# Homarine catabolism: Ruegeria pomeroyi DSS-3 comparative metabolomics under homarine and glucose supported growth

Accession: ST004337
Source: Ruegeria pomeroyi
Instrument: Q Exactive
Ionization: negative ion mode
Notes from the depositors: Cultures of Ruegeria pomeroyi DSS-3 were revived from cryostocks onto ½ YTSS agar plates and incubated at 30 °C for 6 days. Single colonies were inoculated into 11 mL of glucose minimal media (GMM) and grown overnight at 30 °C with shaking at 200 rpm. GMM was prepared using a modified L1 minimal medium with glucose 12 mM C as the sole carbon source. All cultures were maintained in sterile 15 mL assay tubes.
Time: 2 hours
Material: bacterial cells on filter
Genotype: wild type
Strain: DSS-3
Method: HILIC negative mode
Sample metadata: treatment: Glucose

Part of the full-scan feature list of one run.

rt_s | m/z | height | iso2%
693 | 91.029 | 5.1e5 | -
693 | 145.051 | 4.2e5 | -
694 | 315.081 | 2.3e6 | -
695 | 95.979 | 1.1e6 | -
696 | 146.045 | 1.9e8 | 1
696 | 102.055 | 2.1e7 | -
696 | 94.979 | 2.0e7 | -
696 | 76.969 | 2.2e6 | -
697 | 128.034 | 2.8e7 | 1
697 | 168.027 | 1.5e6 | -
697 | 75.008 | 1.1e6 | -
697 | 147.042 | 7.3e5 | -
697 | 293.099 | 5.4e5 | -
697 | 61.001 | 5.0e5 | -
697 | 61.017 | 4.4e5 | -
699 | 96.976 | 7.0e5 | -
705 | 320.011 | 9.3e5 | 12
707 | 61.987 | 1.5e6 | -
707 | 500.202 | 9.7e5 | -
711 | 343.995 | 6.3e5 | -
712 | 353.149 | 3.4e6 | -
712 | 352.146 | 4.3e5 | -
716 | 75.007 | 5.5e5 | -
717 | 115.039 | 2.8e6 | -
718 | 132.029 | 3.9e6 | -
719 | 147.029 | 4.7e5 | -
722 | 102.055 | 5.2e5 | -
724 | 115.039 | 4.2e5 | -
727 | 154.946 | 2.2e6 | -
727 | 232.924 | 9.5e5 | -
727 | 173.957 | 7.1e5 | -
728 | 274.105 | 5.4e5 | -
729 | 172.957 | 6.3e6 | 7
730 | 81.045 | 5.7e5 | -
732 | 132.056 | 5.3e5 | -
735 | 121.043 | 5.4e6 | 1
736 | 117.018 | 1.4e6 | 4
739 | 73.028 | 5.5e5 | -
741 | 136.990 | 1.6e6 | 4
741 | 171.015 | 8.4e5 | -
744 | 145.013 | 7.3e6 | 1
745 | 101.023 | 2.1e6 | -
749 | 275.125 | 8.6e5 | -
750 | 61.987 | 1.9e6 | -
750 | 146.045 | 1.7e6 | -
752 | 95.979 | 6.6e5 | -
762 | 353.149 | 3.3e6 | -
762 | 352.146 | 4.3e5 | -
763 | 96.976 | 4.4e5 | -
767 | 165.018 | 8.2e5 | -
771 | 81.045 | 5.2e5 | -
772 | 75.008 | 5.3e5 | -
773 | 133.013 | 6.6e6 | 1
773 | 115.002 | 4.7e5 | -
774 | 80.964 | 6.1e5 | -
775 | 95.979 | 5.9e5 | -
776 | 61.987 | 1.3e6 | -
781 | 152.985 | 6.7e5 | -
787 | 61.987 | 1.2e6 | -
803 | 80.964 | 4.6e5 | -
806 | 75.008 | 4.8e5 | -
813 | 80.964 | 4.5e5 | -
815 | 171.990 | 6.1e5 | -
827 | 168.963 | 4.1e5 | -
831 | 83.024 | 6.1e5 | -
834 | 270.925 | 4.8e5 | -
835 | 252.915 | 4.6e5 | -
836 | 174.937 | 1.7e6 | -
836 | 109.040 | 9.9e5 | -
838 | 132.056 | 6.9e5 | -
840 | 96.968 | 4.9e5 | -
841 | 140.976 | 5.9e6 | -
841 | 95.983 | 3.1e6 | -
841 | 138.970 | 4.7e5 | -
842 | 611.144 | 8.1e5 | -
844 | 80.964 | 6.1e5 | -
846 | 62.996 | 5.7e6 | -
848 | 61.995 | 7.0e6 | -
848 | 314.877 | 5.0e5 | -
849 | 75.008 | 8.9e5 | -
849 | 80.964 | 8.2e5 | -
850 | 96.959 | 5.2e8 | 5
850 | 194.927 | 8.2e7 | 10
850 | 97.958 | 3.9e6 | -
850 | 216.909 | 1.9e6 | -
850 | 79.956 | 1.9e6 | -
850 | 195.926 | 1.1e6 | -
850 | 292.895 | 6.5e5 | -
851 | 176.916 | 9.3e5 | -
852 | 88.987 | 1.2e6 | -
852 | 61.996 | 8.3e5 | -
854 | 88.003 | 5.5e5 | -
854 | 61.001 | 5.0e5 | -
855 | 128.034 | 1.3e6 | -
856 | 106.040 | 7.6e6 | -
856 | 107.035 | 3.0e6 | -
856 | 83.024 | 1.6e6 | -
856 | 109.040 | 1.6e6 | -
856 | 132.056 | 1.4e6 | -
856 | 61.987 | 1.4e6 | -
856 | 91.029 | 1.3e6 | -
856 | 145.051 | 9.6e5 | -
856 | 118.941 | 8.9e5 | -
856 | 120.056 | 7.6e5 | -
856 | 65.013 | 6.9e5 | -
856 | 131.035 | 6.8e5 | -
856 | 148.051 | 6.8e5 | -
856 | 81.045 | 6.5e5 | -
856 | 68.013 | 6.1e5 | -
856 | 171.067 | 6.0e5 | -
856 | 82.029 | 5.7e5 | -
856 | 122.035 | 5.7e5 | -
856 | 136.051 | 5.5e5 | -
856 | 150.066 | 4.9e5 | -
856 | 118.040 | 4.6e5 | -
858 | 62.996 | 5.5e6 | -
866 | 191.019 | 4.8e6 | 2
872 | 96.968 | 5.4e5 | -
879 | 81.045 | 4.7e5 | -
885 | 80.964 | 6.1e5 | -
890 | 109.040 | 6.5e5 | -
890 | 132.056 | 5.3e5 | -
893 | 80.964 | 5.7e5 | -
893 | 75.008 | 4.5e5 | -
896 | 96.968 | 5.2e5 | -
900 | 81.045 | 5.1e5 | -
901 | 109.040 | 8.2e5 | -
905 | 107.035 | 5.8e5 | -
905 | 154.946 | 4.5e5 | -
905 | 80.964 | 4.1e5 | -
912 | 107.035 | 7.7e5 | -
912 | 81.045 | 4.4e5 | -
923 | 109.040 | 8.2e5 | -
924 | 81.045 | 5.1e5 | -
925 | 80.964 | 7.7e5 | -
928 | 75.008 | 4.2e5 | -
929 | 172.957 | 1.4e6 | -
929 | 194.905 | 4.7e5 | -
930 | 76.969 | 6.4e5 | -
943 | 107.035 | 1.1e6 | -
943 | 83.024 | 1.0e6 | -
943 | 109.040 | 1.0e6 | -
943 | 116.927 | 8.7e5 | -
943 | 132.056 | 6.5e5 | -
947 | 96.959 | 4.6e6 | -
948 | 80.964 | 4.9e5 | -
950 | 116.927 | 8.4e5 | -
953 | 83.024 | 7.9e5 | -
953 | 81.045 | 4.6e5 | -
957 | 80.964 | 4.5e5 | -
960 | 76.969 | 5.4e5 | -
964 | 81.045 | 4.2e5 | -
968 | 80.964 | 5.1e5 | -
971 | 109.040 | 7.4e5 | -
971 | 81.045 | 4.2e5 | -
976 | 90.970 | 4.5e5 | -
977 | 61.987 | 1.0e6 | -
987 | 90.970 | 4.6e5 | -
991 | 83.024 | 6.4e5 | -
991 | 132.056 | 4.6e5 | -
994 | 80.964 | 5.5e5 | -
995 | 81.045 | 4.7e5 | -
1002 | 96.959 | 6.3e5 | -
1003 | 83.024 | 9.8e5 | -
1003 | 81.045 | 5.2e5 | -
1004 | 107.035 | 1.2e6 | -
1004 | 109.040 | 9.5e5 | -
1004 | 132.056 | 7.5e5 | -
1004 | 91.029 | 5.5e5 | -
1006 | 90.970 | 4.7e5 | -
1011 | 90.970 | 4.8e5 | -
1016 | 81.045 | 4.6e5 | -
1031 | 96.959 | 5.2e5 | -
1032 | 90.970 | 4.6e5 | -
1032 | 81.045 | 4.5e5 | -
1035 | 107.035 | 7.1e5 | -
1036 | 81.045 | 4.5e5 | -
1039 | 90.970 | 4.7e5 | -
1046 | 90.970 | 4.8e5 | -
1046 | 96.959 | 4.5e5 | -
1050 | 90.970 | 4.8e5 | -
1053 | 91.029 | 5.6e5 | -
1061 | 214.070 | 1.5e6 | -
1061 | 80.964 | 9.1e5 | -
1061 | 90.970 | 5.5e5 | -
1061 | 131.035 | 4.2e5 | -
1062 | 61.987 | 1.0e6 | -
1062 | 81.045 | 5.3e5 | -
1062 | 68.013 | 4.7e5 | -
1066 | 107.035 | 1.5e6 | -
1066 | 109.040 | 1.2e6 | -
1066 | 83.024 | 1.1e6 | -
1070 | 61.987 | 1.1e6 | -
1079 | 109.040 | 9.8e5 | -
1079 | 132.056 | 7.8e5 | -
1079 | 91.029 | 5.0e5 | -
1083 | 96.959 | 5.9e5 | -
1091 | 83.024 | 1.3e6 | -
1091 | 109.040 | 1.1e6 | -
1091 | 91.029 | 6.3e5 | -
